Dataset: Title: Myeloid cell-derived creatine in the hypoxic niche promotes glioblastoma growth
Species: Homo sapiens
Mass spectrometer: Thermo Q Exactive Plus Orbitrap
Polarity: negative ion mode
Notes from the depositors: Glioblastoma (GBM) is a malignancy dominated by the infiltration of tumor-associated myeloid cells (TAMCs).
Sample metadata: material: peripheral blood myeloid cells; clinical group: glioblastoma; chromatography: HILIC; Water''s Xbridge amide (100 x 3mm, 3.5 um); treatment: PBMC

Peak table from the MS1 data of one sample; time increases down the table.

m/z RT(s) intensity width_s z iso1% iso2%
61.9751 246 2.0e4 14 - - -
140.0467 246 1.7e4 18 - - -
136.8917 248 2.2e5 17 - - -
135.9209 248 1.3e5 21 - - -
242.1763 248 3.8e4 52 - - -
141.0227 248 3.0e4 13 - - -
164.9381 248 2.8e4 11 - - -
171.8317 248 2.2e4 21 - - -
119.9469 250 1.6e5 29 - - -
156.9979 250 1.2e5 15 - - -
118.9998 250 1.0e5 36 - - -
119.0201 250 4.4e4 58 - - -
113.0266 250 2.3e4 42 - - -
220.9961 252 2.1e4 35 - - -
121.9439 254 5.1e4 31 - - -
119.0445 254 3.9e4 21 - - -
136.9994 254 3.2e4 14 - - -
159.0663 254 3.0e4 23 - - -
134.0360 254 2.5e4 27 - - -
87.0202 254 2.1e4 42 - - -
299.0055 254 2.0e4 33 - - -
118.9893 256 3.6e4 48 - - -
121.9996 260 3.8e4 19 - - -
141.0112 260 3.3e4 35 - - -
94.0298 260 2.9e4 33 - - -
145.0871 260 2.7e4 18 - - -
120.0565 260 2.4e4 12 - - -
135.0452 261 1.8e5 45 - - -
159.1027 261 8.0e4 46 - - -
254.9816 261 4.0e4 8 - - -
136.8630 261 3.0e4 10 - - -
196.9842 261 1.9e4 52 - - -
133.9918 263 1.7e5 17 - - -
183.0663 263 4.7e4 23 - - -
156.9852 263 4.4e4 33 - - -
151.0149 263 3.8e4 124 - - -
118.9183 263 2.8e4 56 - - -
335.0516 263 2.6e4 42 - - -
156.9978 265 1.3e5 19 - - -
135.9711 265 4.4e4 64 - - -
315.2544 265 2.8e4 41 - - -
256.9661 265 1.9e4 18 - - -
143.0543 265 1.9e4 14 - - -
213.0154 267 7.3e4 106 - - -
181.0350 267 2.9e4 35 - - -
138.0562 267 2.7e4 16 - - -
182.8345 267 2.6e4 17 - - -
257.1145 267 1.6e4 15 - - -
119.0707 269 9.1e4 39 - - -
61.0207 269 7.3e4 10 - - -
181.0718 269 2.3e4 52 - - -
68.9957 269 1.4e4 17 - - -
250.9816 271 1.0e5 96 - - -
120.0203 271 2.4e4 17 - - -
96.9219 271 2.2e4 36 - - -
125.0433 271 1.9e4 12 - - -
71.0139 273 1.2e5 73 - - -
173.0820 273 3.4e4 38 - - -
269.2122 273 2.1e4 25 - - -
304.8561 273 1.7e4 21 - - -
157.1983 275 2.6e4 31 - - -
445.1877 275 2.1e4 48 - - -
133.0407 275 1.9e4 16 - - -
103.0036 275 1.7e4 10 - - -
119.0303 277 2.1e5 14 - - -
278.0008 277 2.4e4 39 - - -
155.0463 277 1.8e4 21 - - -
193.0095 277 1.6e4 15 - - -
286.9120 279 9.3e4 79 - - -
158.9392 279 8.6e4 110 - - -
143.0349 279 7.3e4 14 - - -
122.0248 279 6.5e4 29 - - -
312.9266 279 2.7e4 38 - - -
89.9959 279 2.2e4 19 - - -
110.8989 283 1.4e5 67 - - -
119.1718 283 9.3e4 19 - - -
118.8971 283 7.9e4 8 - - -
196.0252 283 6.5e4 50 - - -
236.9529 283 3.4e4 35 - - -
129.0923 283 2.8e4 14 - - -
327.1143 283 2.5e4 27 - - -
60.0661 283 1.8e4 29 - - -
141.0616 283 1.6e4 14 - - -
156.7830 283 1.6e4 15 - - -
157.0057 285 5.8e4 48 - - -
243.0275 285 3.1e4 31 - - -
165.0227 285 2.3e4 17 - - -
223.0824 285 2.2e4 64 - - -
206.8791 285 1.5e4 14 - - -
119.0492 287 4.4e4 62 - - -
266.0781 287 3.3e4 20 - - -
99.0084 287 2.9e4 52 - - -
94.0298 287 2.4e4 35 - - -
168.8362 287 2.3e4 19 - - -
196.9943 287 2.1e4 27 - - -
157.0617 287 2.1e4 18 - - -
140.9720 287 1.8e4 40 - - -
174.0039 287 1.6e4 16 - - -
60.0166 288 8.5e4 10 - - -
97.0406 288 6.3e4 192 - - -
